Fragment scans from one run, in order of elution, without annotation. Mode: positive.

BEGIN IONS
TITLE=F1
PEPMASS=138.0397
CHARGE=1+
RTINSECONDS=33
56.9651 47
81.0699 3
84.9597 100
90.9477 4
97.9913 4
102.9702 12
115.0241 8
120.9809 3
128.9509 3
133.0345 29
END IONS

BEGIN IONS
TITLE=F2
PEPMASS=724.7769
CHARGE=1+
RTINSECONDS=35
80.9478 54
82.9449 28
90.9766 33
96.9217 48
98.9189 28
106.9505 5
112.8956 56
114.8931 24
122.9246 6
158.9639 19
198.8620 12
200.8590 6
206.8935 22
208.8907 41
210.8880 6
216.9225 100
218.9194 59
226.9511 19
232.8967 10
256.8210 13
258.8174 15
260.8442 5
264.8523 4
266.8492 25
268.8468 13
276.8781 5
318.8036 7
320.8010 5
END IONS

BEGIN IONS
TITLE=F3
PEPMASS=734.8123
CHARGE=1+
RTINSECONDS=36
80.9478 39
82.9449 24
90.9766 30
96.9218 69
98.9189 28
106.9507 6
112.8957 100
114.8929 31
122.9240 4
158.9638 15
198.8620 6
200.8591 6
206.8935 6
208.8908 19
216.9226 60
218.9194 50
222.8676 6
224.8648 7
226.9512 18
232.8955 8
238.8408 4
266.8494 9
268.8459 6
288.7680 9
302.8285 6
304.8262 5
318.8030 9
320.7992 6
END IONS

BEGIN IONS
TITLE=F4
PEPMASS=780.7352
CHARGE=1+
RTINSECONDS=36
80.9479 66
82.9448 14
90.9766 9
96.9217 62
98.9190 27
112.8957 100
114.8931 44
196.8647 24
198.8620 20
206.8945 4
216.9228 19
224.8650 11
232.8969 7
254.8235 40
256.8203 45
258.8177 7
264.8526 4
266.8463 5
270.7960 4
272.7938 8
274.7910 13
286.7715 10
302.8304 13
304.8263 8
312.7834 7
314.7791 9
318.8030 8
372.7372 9
END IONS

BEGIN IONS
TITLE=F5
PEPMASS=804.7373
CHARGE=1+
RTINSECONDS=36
80.9478 29
82.9449 13
96.9218 100
98.9190 46
100.9167 3
112.8957 43
114.8934 22
196.8649 7
198.8619 10
200.8594 7
208.8904 3
212.8385 6
214.8356 7
222.8673 2
254.8244 11
256.8205 19
258.8174 17
260.8167 4
270.7970 18
272.7940 15
274.7909 7
276.7889 3
302.8291 2
314.7792 5
316.7753 3
362.7856 2
370.7379 2
END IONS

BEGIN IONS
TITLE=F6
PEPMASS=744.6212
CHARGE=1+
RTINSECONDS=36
80.9477 26
82.9450 6
96.9217 100
98.9188 50
112.8955 7
124.1069 4
196.8643 6
198.8611 7
200.8597 4
214.8362 5
244.8708 5
254.8232 7
256.8198 26
258.8176 21
270.7981 15
272.7938 16
274.7911 27
276.7880 5
302.8289 22
306.7087 4
316.9509 4
338.8063 4
360.7849 8
474.4631 4
479.4302 4
632.2915 4
637.2993 3
704.3713 4
END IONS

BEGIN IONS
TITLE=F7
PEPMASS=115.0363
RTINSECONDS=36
58.0654 49
87.0917 53
90.9699 9
115.0364 100
END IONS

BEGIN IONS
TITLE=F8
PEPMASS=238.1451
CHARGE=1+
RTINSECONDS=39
72.9371 5
90.9476 9
107.9501 9
118.9426 2
125.9608 10
129.9711 2
131.9502 8
133.9661 6
145.9656 11
149.9611 17
151.9768 19
163.9764 20
164.9848 8
165.9925 4
167.9936 8
177.9922 100
178.9949 2
179.9715 7
180.9035 9
181.9866 2
189.9924 6
208.0027 6
END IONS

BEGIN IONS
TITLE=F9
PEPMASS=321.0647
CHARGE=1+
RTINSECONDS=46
149.0125 5
154.9818 4
172.9524 4
172.9924 3
199.0078 16
211.0083 15
222.0139 5
223.0117 11
228.0211 5
228.9797 78
229.0182 100
241.0215 5
246.9878 33
247.0293 3
END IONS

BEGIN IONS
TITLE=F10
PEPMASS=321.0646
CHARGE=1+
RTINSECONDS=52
149.0122 4
154.9821 4
172.9523 3
172.9927 3
199.0078 16
211.0079 16
221.0105 3
222.0133 5
223.0128 7
228.0226 5
228.9807 47
229.0182 100
240.0240 4
241.0221 4
246.9802 32
247.0298 3
END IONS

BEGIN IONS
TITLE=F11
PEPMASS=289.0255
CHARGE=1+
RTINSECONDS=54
135.0231 8
196.9794 7
202.9894 7
205.0380 10
208.0733 7
209.0594 100
214.9355 24
214.9892 67
223.0489 9
232.9991 17
289.0266 60
END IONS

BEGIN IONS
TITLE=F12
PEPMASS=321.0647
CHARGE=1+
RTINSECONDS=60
149.0119 6
154.9821 2
199.0081 16
211.0081 14
228.0225 4
228.9766 32
229.0182 100
246.9786 37
END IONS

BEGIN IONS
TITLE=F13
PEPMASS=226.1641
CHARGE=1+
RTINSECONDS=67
112.0400 5
115.9981 5
116.1246 5
146.9743 5
152.9866 19
157.1933 5
164.9843 23
170.9991 6
179.0029 5
184.9475 100
197.0127 32
207.0544 10
208.0587 6
209.0134 9
223.0755 22
END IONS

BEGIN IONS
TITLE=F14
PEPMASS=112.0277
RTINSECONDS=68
56.9651 16
57.0337 3
75.0097 15
84.0150 100
90.0150 6
93.0202 74
99.0202 4
112.0282 2
END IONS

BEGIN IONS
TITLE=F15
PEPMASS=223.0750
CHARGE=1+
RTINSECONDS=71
109.1013 2
123.0234 10
131.0016 15
135.0231 31
137.0388 3
149.0124 36
149.0388 77
152.9400 2
153.0338 15
164.9846 10
167.0227 9
167.0492 26
173.0385 2
181.9541 2
182.9506 34
205.0380 2
205.0658 3
223.0754 100
END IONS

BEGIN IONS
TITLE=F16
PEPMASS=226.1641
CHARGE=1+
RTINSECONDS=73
65.9687 4
83.0856 3
95.0858 7
149.0114 4
152.9866 16
164.9842 36
170.9967 4
179.0025 8
184.9475 100
197.0131 26
207.0549 15
209.0130 9
223.0754 19
END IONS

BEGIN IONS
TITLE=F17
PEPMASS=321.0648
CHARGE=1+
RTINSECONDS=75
149.0122 7
199.0079 18
211.0075 16
228.0229 4
228.9760 33
229.0183 100
246.9785 43
247.0289 2
END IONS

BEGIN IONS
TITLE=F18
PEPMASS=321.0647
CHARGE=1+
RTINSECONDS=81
149.0123 3
172.9933 4
199.0086 16
211.0079 16
221.0107 3
228.0239 3
228.9719 27
229.0183 100
235.0756 3
246.9790 45
247.0288 2
247.0759 3
265.0856 2
END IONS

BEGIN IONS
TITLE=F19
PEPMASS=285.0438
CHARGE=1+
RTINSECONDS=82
57.0702 4
69.0700 3
81.0700 3
95.0853 3
148.9890 4
154.9820 9
155.0293 5
163.0346 4
164.9845 20
192.9796 10
199.0080 9
205.0371 3
209.0597 12
211.0080 15
211.0553 31
211.1684 5
221.0107 29
228.0227 10
229.0184 100
235.0759 14
239.0212 20
244.0261 3
244.9498 11
247.0758 16
255.0340 76
265.0860 70
267.0351 8
285.0445 32
END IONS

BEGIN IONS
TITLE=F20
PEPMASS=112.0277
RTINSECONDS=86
56.9651 16
57.0338 3
75.0097 15
84.0149 100
90.0150 5
93.0202 77
99.0202 4
112.0277 2
END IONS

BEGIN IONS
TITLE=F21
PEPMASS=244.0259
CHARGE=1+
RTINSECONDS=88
146.9742 4
158.9806 4
164.9845 12
188.9256 2
190.9996 5
202.9701 3
202.9998 14
214.9399 4
221.0105 100
END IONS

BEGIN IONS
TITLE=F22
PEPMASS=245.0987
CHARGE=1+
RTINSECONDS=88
113.0347 1
116.9636 1
146.9734 1
158.9806 1
160.9789 1
164.9845 15
170.9147 4
172.9917 1
188.9245 12
196.9293 7
202.9700 1
203.0002 5
204.0034 1
206.9350 1
212.9239 1
214.9402 18
218.9950 1
221.0105 24
222.0135 5
223.0111 1
227.0229 1
230.9354 1
245.0993 100
END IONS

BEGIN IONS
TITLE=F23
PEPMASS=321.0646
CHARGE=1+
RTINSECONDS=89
149.0121 3
164.9848 2
199.0078 14
211.0079 11
221.0111 3
228.0226 2
228.9689 22
229.0183 100
246.9787 36
247.0291 3
247.0762 2
291.1028 2
END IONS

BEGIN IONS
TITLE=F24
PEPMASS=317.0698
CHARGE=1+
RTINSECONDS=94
163.0278 6
168.9973 6
187.0078 8
195.0136 3
205.0379 3
211.0067 2
213.0238 6
218.9952 2
219.0539 37
225.0242 2
229.0179 2
235.0253 2
237.0642 37
242.0371 7
243.0340 100
269.0495 8
317.0707 61
END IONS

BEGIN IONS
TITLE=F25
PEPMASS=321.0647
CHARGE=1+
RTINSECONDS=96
87.1246 2
103.9502 2
149.0120 9
173.0385 3
191.0490 2
199.0078 9
209.0609 3
211.0081 17
228.9697 18
229.0182 100
229.0646 6
246.9785 34
247.0295 3
247.0742 3
END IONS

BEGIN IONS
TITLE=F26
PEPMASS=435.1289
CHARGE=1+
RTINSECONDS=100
163.0269 3
219.0539 87
237.0643 100
255.0305 95
260.0803 3
264.7889 2
267.0551 2
338.1009 3
351.1485 2
399.1524 14
END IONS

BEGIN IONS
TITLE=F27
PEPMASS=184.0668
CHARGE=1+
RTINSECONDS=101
57.0338 4
72.9371 8
90.9477 4
103.0226 3
105.0336 2
110.0305 5
112.0280 7
113.9637 44
114.9652 3
119.0359 100
127.0220 7
128.0411 24
131.9742 14
141.9210 3
141.9586 12
142.9604 2
143.9193 3
147.0488 11
159.9692 10
161.0293 3
164.9843 3
166.0500 3
END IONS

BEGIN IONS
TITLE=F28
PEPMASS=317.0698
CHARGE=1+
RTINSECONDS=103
149.0123 4
154.9816 6
163.0277 6
168.9975 7
187.0081 15
199.0079 12
211.0083 6
213.0234 7
219.0536 26
225.0238 8
229.0180 5
237.0645 27
242.0384 4
243.0340 100
269.0494 15
299.2718 3
317.0707 54
END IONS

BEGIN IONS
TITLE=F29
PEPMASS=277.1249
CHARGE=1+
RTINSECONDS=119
57.0038 1
126.9498 1
134.1002 1
164.9844 8
178.9996 2
191.0000 10
202.9996 2
235.0263 10
235.1687 18
235.2384 1
236.0297 4
241.0685 1
253.0364 1
259.0779 1
259.1075 4
277.1255 100
END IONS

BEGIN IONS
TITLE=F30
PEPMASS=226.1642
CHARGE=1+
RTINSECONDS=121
95.0851 4
100.0757 4
105.0333 3
111.9683 3
143.9192 38
152.0703 4
152.9869 4
154.9370 4
161.9296 26
162.9893 6
164.9846 18
166.0596 3
166.9852 4
179.0018 3
179.1186 4
179.9560 4
180.0656 16
181.0969 3
184.9482 100
197.0122 23
198.0759 13
204.7672 3
207.0557 4
207.1130 6
208.0600 15
209.0121 5
209.0911 4
223.0755 5
END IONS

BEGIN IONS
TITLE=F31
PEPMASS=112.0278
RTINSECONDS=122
56.9651 17
57.0338 3
70.9419 3
75.0097 16
84.0149 100
90.0150 6
93.0202 88
99.0201 2
END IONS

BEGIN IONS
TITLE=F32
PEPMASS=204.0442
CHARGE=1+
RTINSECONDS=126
81.0004 5
86.0599 4
97.0075 2
121.9578 5
124.1121 2
125.0026 2
133.0076 4
140.0708 5
145.0075 34
151.0182 8
162.0308 5
163.0178 100
181.0285 45
186.0758 2
END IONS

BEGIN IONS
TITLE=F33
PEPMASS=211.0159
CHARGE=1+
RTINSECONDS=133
70.9581 3
88.9684 3
111.9844 6
113.9636 5
118.0498 2
123.0231 4
128.9637 3
135.0232 8
136.0268 7
146.9738 88
153.0343 2
154.0372 2
164.9845 23
169.9899 100
174.0422 6
188.0002 8
END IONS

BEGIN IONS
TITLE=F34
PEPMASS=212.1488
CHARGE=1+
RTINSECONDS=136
90.9031 5
112.9909 4
131.0016 14
131.9298 66
149.0122 23
149.9404 100
167.0228 5
167.9510 5
172.9564 9
195.1128 2
196.0602 7
END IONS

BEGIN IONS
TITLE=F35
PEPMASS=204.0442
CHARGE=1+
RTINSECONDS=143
81.0006 3
101.0598 3
121.9578 7
124.1119 2
126.0437 11
133.0075 4
139.9819 2
145.0075 34
151.0181 9
158.1535 3
162.0307 3
163.0179 100
163.0623 4
181.0286 47
186.0338 2
END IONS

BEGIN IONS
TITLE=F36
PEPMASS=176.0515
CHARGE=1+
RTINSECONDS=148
92.9003 4
97.0076 15
97.0228 4
101.0596 19
103.0226 3
106.9918 49
111.0201 10
112.0284 4
118.0548 3
119.0361 11
120.0252 5
123.0232 44
125.0025 100
131.0016 12
133.9269 11
135.0231 60
139.0331 31
146.9616 3
148.0184 3
148.0386 22
149.0121 43
151.9372 18
152.0710 4
153.0334 32
158.0030 47
159.0762 3
167.0225 8
176.0528 10
END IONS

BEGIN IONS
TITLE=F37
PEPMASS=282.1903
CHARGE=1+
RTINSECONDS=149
74.0920 3
74.9549 3
88.0757 5
99.0439 4
119.1346 5
128.0708 4
132.1526 3
165.1028 8
187.7764 3
241.0683 100
246.1622 4
END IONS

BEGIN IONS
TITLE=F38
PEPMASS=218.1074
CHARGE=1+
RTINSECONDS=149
56.9652 3
81.0005 20
93.0701 4
105.9628 2
131.0015 36
138.1279 12
149.0121 100
153.9366 3
167.0226 24
172.0283 4
177.0069 71
190.0506 6
195.0173 14
218.1062 63
END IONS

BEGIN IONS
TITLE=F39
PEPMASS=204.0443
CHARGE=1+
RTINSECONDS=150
69.0694 2
80.9999 2
86.0958 3
100.0393 6
121.9579 7
126.0437 3
133.0069 4
139.9818 3
144.1018 4
145.0075 35
151.0181 9
162.0307 3
163.0179 100
176.0710 3
181.0285 44
186.1123 7
186.1487 5
END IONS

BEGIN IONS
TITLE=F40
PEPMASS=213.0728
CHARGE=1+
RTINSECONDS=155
56.9651 6
100.9907 4
112.9909 11
116.9721 3
129.9349 3
130.9581 4
131.0014 51
131.9296 15
147.9447 6
148.9434 3
148.9685 7
149.0121 93
149.9403 25
154.0176 3
167.0225 23
170.0446 4
172.0283 6
213.0730 100
END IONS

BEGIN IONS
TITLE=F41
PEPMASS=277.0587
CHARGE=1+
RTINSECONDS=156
174.1488 25
175.1523 4
185.0119 16
193.0761 3
203.0224 100
221.0330 56
226.0388 4
235.1678 6
277.0585 14
END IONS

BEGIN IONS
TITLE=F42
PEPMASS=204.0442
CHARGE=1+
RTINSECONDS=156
81.0005 4
101.0595 3
111.0440 2
121.9576 8
133.0074 5
139.9820 3
145.0074 31
145.0648 15
151.0182 9
162.0308 3
163.0179 100
181.0286 44
186.0336 2
END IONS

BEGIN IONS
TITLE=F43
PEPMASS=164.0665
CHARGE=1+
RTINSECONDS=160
56.9652 3
57.0338 2
71.0493 2
75.0442 2
82.0137 21
89.0597 5
97.0076 2
100.0243 100
105.0335 14
106.0368 3
115.0865 31
118.0348 32
118.0862 2
121.9579 18
123.0398 9
123.9547 11
131.0015 6
132.0499 5
139.9682 2
139.9819 5
141.0509 3
141.9653 2
145.0074 7
149.0122 16
151.0179 3
END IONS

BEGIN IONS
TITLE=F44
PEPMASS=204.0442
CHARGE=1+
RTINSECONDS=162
81.0006 3
121.9577 8
133.0076 5
139.9820 3
145.0075 31
145.0648 4
151.0181 8
162.0321 3
162.0547 10
163.0179 100
163.0561 3
181.0286 44
END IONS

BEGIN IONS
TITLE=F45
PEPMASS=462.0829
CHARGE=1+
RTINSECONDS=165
65.9354 3
70.0652 4
79.0046 3
84.0811 4
276.1470 3
331.0248 4
333.0058 4
350.0099 3
385.0352 11
403.0486 23
421.0575 100
434.0647 5
439.0690 15
END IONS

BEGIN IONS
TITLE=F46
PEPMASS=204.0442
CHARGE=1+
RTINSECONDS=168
97.0073 2
121.9579 8
133.0074 4
139.9819 4
145.0076 31
151.0182 8
162.0312 3
163.0179 100
181.0286 44
186.0339 2
END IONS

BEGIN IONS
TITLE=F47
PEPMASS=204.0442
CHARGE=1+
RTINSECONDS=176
81.0004 2
121.9578 12
125.0023 2
133.0076 6
139.9682 3
139.9818 5
145.0075 35
151.0179 10
162.0300 3
163.0178 100
181.0285 46
186.0340 2
END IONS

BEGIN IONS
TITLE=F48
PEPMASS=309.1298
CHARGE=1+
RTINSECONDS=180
76.0213 1
84.0807 1
114.0554 1
115.0367 1
134.0608 1
138.0897 1
263.1098 1
290.1025 1
291.1046 1
309.1306 100
END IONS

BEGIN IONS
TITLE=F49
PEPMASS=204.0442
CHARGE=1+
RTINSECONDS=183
81.0003 3
97.0076 2
121.9578 12
133.0073 5
139.9820 7
145.0076 35
151.0182 9
162.0304 3
163.0179 100
181.0286 48
END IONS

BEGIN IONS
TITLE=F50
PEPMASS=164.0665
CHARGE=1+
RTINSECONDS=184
82.0137 21
100.0243 100
105.0335 12
115.0866 19
118.0349 33
121.9578 14
123.0401 11
123.9547 9
131.0017 4
132.0491 4
139.9821 4
141.0507 5
145.0074 3
149.0122 9
151.0182 2
164.0690 3
END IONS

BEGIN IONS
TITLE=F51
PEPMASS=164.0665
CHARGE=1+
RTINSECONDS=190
82.0138 18
100.0243 100
105.0335 11
115.0866 21
118.0349 32
121.9578 12
123.0401 11
123.9547 7
131.0016 4
132.0495 4
139.9822 4
141.0510 4
145.0076 3
149.0121 10
164.0685 3
END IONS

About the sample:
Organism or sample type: Ceratotherium simum
Instrument: Q Exactive
Sample: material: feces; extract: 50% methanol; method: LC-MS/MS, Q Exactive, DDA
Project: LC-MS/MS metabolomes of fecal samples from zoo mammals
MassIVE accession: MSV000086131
